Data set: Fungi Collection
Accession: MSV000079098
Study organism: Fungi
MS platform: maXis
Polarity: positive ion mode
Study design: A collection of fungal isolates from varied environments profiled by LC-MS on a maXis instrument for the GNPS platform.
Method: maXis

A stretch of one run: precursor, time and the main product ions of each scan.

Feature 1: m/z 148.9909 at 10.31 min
99.013;7  100.007;6  105.959;6  106.063;5  108.008;5  110.007;12  117.004;5  120.076;10  123.966;9  124.998;5  125.996;10  134.093;41  134.929;6  135.102;100  136.107;15  138.017;19  139.013;13  147.082;7

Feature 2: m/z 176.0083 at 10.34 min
97.995;60  98.992;8  106.999;71  107.137;8  107.995;11  116.005;100  116.996;23  118.003;5  125.010;13  134.941;9  137.001;48  138.001;17  138.997;6  146.007;80  147.000;18  147.997;9

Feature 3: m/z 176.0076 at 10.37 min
97.994;46  98.994;9  99.989;9  107.000;80  107.991;12  108.994;15  116.005;100  117.003;13  118.001;6  125.010;19  126.011;9  134.959;8  134.979;7  136.965;6  137.000;55  138.002;14  146.005;56  147.006;6

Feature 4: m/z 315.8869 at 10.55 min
134.957;5  147.945;5  162.973;100  180.980;46  198.995;9  240.987;65  259.003;10

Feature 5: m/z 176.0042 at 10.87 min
91.978;5  97.995;32  98.983;7  106.999;65  107.998;4  108.999;7  116.005;100  117.002;13  118.005;7  118.938;5  125.013;14  137.001;41  137.997;21  139.004;4  146.006;86  147.001;11  148.004;4  156.954;6

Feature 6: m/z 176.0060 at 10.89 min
97.993;50  98.990;11  99.984;6  101.002;9  107.000;60  107.998;15  108.998;9  116.004;100  116.997;16  125.007;24  134.977;8  136.948;6  136.999;60  137.999;14  139.002;16  139.997;6  146.006;86  146.999;29

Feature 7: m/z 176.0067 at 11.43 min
90.985;4  97.994;43  98.991;12  102.953;6  106.999;58  107.998;11  108.990;8  116.004;100  117.002;7  118.000;3  125.012;11  125.999;12  137.001;23  137.997;10  138.998;11  146.007;46  147.008;15  148.012;4

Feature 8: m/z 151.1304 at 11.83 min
91.001;8  108.017;8  109.015;6  118.066;6  119.065;6  120.083;10  122.093;6  129.011;8  134.095;59  135.104;100  136.107;22  138.019;7  151.130;31

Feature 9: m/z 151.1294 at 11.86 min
108.016;7  109.014;6  120.081;23  128.999;7  130.012;11  134.095;27  135.102;100  136.106;20  138.018;13  151.126;33

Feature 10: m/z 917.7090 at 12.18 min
317.199;72  321.208;63  601.516;73  617.530;51  637.461;51  677.986;75  789.908;49  789.998;87  913.730;54  914.742;46  915.636;54  915.678;100  915.742;49  917.706;70
